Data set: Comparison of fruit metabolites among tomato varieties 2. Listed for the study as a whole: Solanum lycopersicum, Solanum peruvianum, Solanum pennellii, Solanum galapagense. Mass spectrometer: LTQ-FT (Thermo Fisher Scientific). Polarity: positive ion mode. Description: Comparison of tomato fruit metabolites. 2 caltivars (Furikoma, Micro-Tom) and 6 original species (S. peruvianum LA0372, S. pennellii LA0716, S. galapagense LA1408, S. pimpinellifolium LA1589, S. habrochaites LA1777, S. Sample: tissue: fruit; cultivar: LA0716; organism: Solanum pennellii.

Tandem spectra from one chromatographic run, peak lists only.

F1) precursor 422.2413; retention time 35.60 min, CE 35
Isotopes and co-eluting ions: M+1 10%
strong (>30%): 299.1566 386.8791
medium (5-30%): 285.2226 386.0977

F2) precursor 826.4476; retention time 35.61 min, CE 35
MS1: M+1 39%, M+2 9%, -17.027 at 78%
strong (>30%): 664.3033
medium (5-30%): 575.3714 663.3116 687.9592 752.4052 790.3405 794.5038 808.3146
weak (<5%): 574.2393 646.4724 647.4933 682.2778 695.9349 743.5458 744.5831 786.2254 804.5495 809.6517

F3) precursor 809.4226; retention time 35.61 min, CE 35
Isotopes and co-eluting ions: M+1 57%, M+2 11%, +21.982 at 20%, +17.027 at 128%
strong (>30%): 501.4178 549.3019 680.3307 697.4160 778.8615 780.4832 781.5165 791.3593
medium (5-30%): 550.2602 606.7960 647.1000 678.9968 681.2591 698.5319 735.3933 787.4744 790.1913 792.5319

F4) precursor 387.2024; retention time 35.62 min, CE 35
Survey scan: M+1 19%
strong (>30%): 127.1412 197.0866 285.2271 299.1826
medium (5-30%): 210.9874 266.8723
weak (<5%): 131.1041 215.1322 281.2514 369.0485

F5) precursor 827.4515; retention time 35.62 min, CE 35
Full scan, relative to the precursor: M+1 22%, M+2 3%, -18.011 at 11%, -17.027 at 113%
strong (>30%): 663.2371 664.8141 665.4824 696.3189 697.1886 752.6000 753.3515 809.6902
medium (5-30%): 548.7078 575.6323 576.4564 682.1559 688.9002 743.8201 744.5976 780.4936 795.1701 804.5970

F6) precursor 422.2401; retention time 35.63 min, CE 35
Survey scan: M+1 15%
strong (>30%): 299.1066 386.8700
medium (5-30%): 285.1537 386.2571
weak (<5%): 197.0019

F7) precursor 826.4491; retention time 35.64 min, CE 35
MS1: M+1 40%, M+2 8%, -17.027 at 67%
strong (>30%): 663.7136 664.3746
medium (5-30%): 575.3528 646.3467 672.9639 695.8405 738.3270 744.3489 752.3863 785.3779 790.4595 794.6450 808.9265
weak (<5%): 540.3481 574.4401 688.3599 691.3976 698.8505

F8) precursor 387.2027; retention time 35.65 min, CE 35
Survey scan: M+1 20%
strong (>30%): 197.0370 285.1292 299.0698
medium (5-30%): 127.1255 210.9688 267.0197
weak (<5%): 131.0570 215.0964 281.1258 369.2063

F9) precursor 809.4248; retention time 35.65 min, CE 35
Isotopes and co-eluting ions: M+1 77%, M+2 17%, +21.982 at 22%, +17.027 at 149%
strong (>30%): 501.2630 549.3341 679.2544 780.3166 781.4244 791.3967
medium (5-30%): 387.2469 469.0190 492.2651 502.2443 665.3764 670.3375 680.4553 681.3960 697.3303 699.5591 735.9169 790.3235

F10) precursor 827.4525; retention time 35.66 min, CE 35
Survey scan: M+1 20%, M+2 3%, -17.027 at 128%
strong (>30%): 665.2805 752.7576 805.1324 809.3050
medium (5-30%): 575.1118 625.1127 663.3143 664.4016 682.4060 696.3119 730.8337 737.0178 781.5244 786.4640 791.3848 795.0060 810.2511 818.2004

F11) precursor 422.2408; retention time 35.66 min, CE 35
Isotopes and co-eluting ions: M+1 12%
strong (>30%): 299.1820 386.7914
medium (5-30%): 285.1665 386.0501

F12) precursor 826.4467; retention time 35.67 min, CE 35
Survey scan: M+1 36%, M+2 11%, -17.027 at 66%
strong (>30%): 575.4037 664.2805
medium (5-30%): 308.2624 540.8690 574.4403 663.2884 674.0818 677.5908 686.1570 687.7654 696.4012 744.2711 752.6291 790.7411 794.1877 794.8438 808.3621 809.5388

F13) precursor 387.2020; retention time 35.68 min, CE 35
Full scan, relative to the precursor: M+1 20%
strong (>30%): 127.0593 197.0054 285.1028 299.1250
medium (5-30%): 211.1194 280.9361 369.0801
weak (<5%): 215.1272 266.9417

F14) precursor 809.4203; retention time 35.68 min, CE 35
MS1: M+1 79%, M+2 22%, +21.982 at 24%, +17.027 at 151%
strong (>30%): 501.3821 549.2648 680.3750 735.1974 780.3403 781.3311 791.4340 792.3129
medium (5-30%): 465.3242 467.2729 479.3333 492.4661 653.2159 678.9831 697.5211 775.2171 789.6669 790.4867

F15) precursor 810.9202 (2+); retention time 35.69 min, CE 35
strong (>30%): 736.5978
medium (5-30%): 666.0127 679.8279 680.4691 722.6395 737.3991 788.0115 793.5954 1065.4075 1164.5664 1165.5342 1221.5350 1222.6936
weak (<5%): 723.5178 728.1349 792.9219 994.4600 1066.4591

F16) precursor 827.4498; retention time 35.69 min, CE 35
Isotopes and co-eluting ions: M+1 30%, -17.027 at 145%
strong (>30%): 553.3840 664.4025 665.3260 681.1996 696.4018 738.6918 745.4573 752.8606 786.4792 794.9930 809.5162
medium (5-30%): 449.1797 456.2844 672.3204 698.3620 739.5497 760.4684 817.9704

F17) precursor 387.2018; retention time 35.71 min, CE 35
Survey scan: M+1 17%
strong (>30%): 127.1123 197.0416 285.1414 299.0716
medium (5-30%): 211.1349 266.9278 369.1124
weak (<5%): 131.1527 145.1926 215.0748 280.9854 367.9832

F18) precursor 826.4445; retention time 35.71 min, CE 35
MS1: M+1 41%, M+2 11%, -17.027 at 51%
strong (>30%): 575.3088 664.0064 695.8734 744.4412 752.3561 753.0150 786.5601 803.9948 808.3795 809.2346
medium (5-30%): 308.1232 673.8807 680.0237 687.2711 730.5178 772.2073 781.3588 785.6122

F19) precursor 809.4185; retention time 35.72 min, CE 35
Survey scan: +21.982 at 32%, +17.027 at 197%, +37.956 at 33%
strong (>30%): 501.3806 549.3719 780.5093 781.5651 787.0004 791.3967
medium (5-30%): 397.1406 441.4955 493.2812 552.6271 553.4797 680.4273 681.5650 735.2737 738.3746 777.6600 790.3802 792.4200

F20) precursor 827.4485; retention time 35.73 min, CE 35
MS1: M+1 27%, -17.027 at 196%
strong (>30%): 688.5139 692.0766 739.0945 744.7734 752.6258 760.5558 795.1056 804.3408 809.4305
medium (5-30%): 619.5348 665.2423 695.8846 761.4090 781.2939 786.8295 805.9895 808.4736 817.9725

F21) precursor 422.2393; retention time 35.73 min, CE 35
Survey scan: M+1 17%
strong (>30%): 299.2100 353.7993 386.7504
medium (5-30%): 154.9116 184.1673 285.1304 377.4076 381.0032 404.2497
weak (<5%): 125.0248 277.2151 405.2902 413.4911

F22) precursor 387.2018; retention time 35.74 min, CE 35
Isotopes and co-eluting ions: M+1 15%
strong (>30%): 127.0391 197.0043 285.1042 299.1146
medium (5-30%): 210.9655 267.0146 280.8372 369.2603
weak (<5%): 130.9893 167.1067 215.0327 228.9566

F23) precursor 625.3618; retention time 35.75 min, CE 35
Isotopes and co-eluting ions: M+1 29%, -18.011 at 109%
strong (>30%): 413.2872 607.2953
medium (5-30%): 381.2496 395.2285 415.3895 593.1422 608.3648
weak (<5%): 195.1655 231.2277 321.1382 414.2685 450.4030 463.1492 502.2148

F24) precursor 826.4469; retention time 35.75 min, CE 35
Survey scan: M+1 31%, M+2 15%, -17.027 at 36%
strong (>30%): 696.0270 738.5123 752.3367 794.3503 808.6876
medium (5-30%): 308.2405 413.1503 658.7299 664.3780 673.2643 681.3423 682.4974 685.8830 687.8454 744.8940 795.0385 804.1609 809.3165

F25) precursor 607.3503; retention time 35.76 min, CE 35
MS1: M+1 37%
strong (>30%): 395.2504
medium (5-30%): 267.2793 269.2446 321.1894 339.2349 363.3179 377.2621 396.2996 463.3504 529.3444 553.3157 571.2263 589.3309
weak (<5%): 285.2341 445.3160 479.3546 511.3425 543.2963

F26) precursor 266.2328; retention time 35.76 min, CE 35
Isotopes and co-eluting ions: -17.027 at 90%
strong (>30%): 202.0068 238.0453 249.1464
medium (5-30%): 166.0333 167.0375
weak (<5%): 138.0817 173.9942 175.0312 203.0912 222.2425 239.0918 257.0447

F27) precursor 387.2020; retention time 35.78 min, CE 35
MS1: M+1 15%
strong (>30%): 127.1481 196.9718 285.0544 299.1681
medium (5-30%): 131.1508 210.9365 267.0329 280.9384 369.2270
weak (<5%): 215.1128 369.9171 378.2552

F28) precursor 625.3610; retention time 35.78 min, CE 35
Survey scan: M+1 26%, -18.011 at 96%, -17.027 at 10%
strong (>30%): 413.2450 607.2866
medium (5-30%): 381.2422 395.2255 415.3553 593.3716 608.3981
weak (<5%): 195.1261 396.3965 414.2305 450.2079

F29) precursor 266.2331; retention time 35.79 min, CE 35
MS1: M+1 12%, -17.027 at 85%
strong (>30%): 201.9673 238.0157 249.1033
medium (5-30%): 166.1474 167.1070
weak (<5%): 138.0720 151.0999 174.0560 221.1933 222.1538 223.1358 239.0619

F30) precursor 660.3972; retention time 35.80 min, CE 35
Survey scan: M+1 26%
strong (>30%): 463.3925 607.2609
medium (5-30%): 445.2466 642.2385
weak (<5%): 589.2774 624.7942
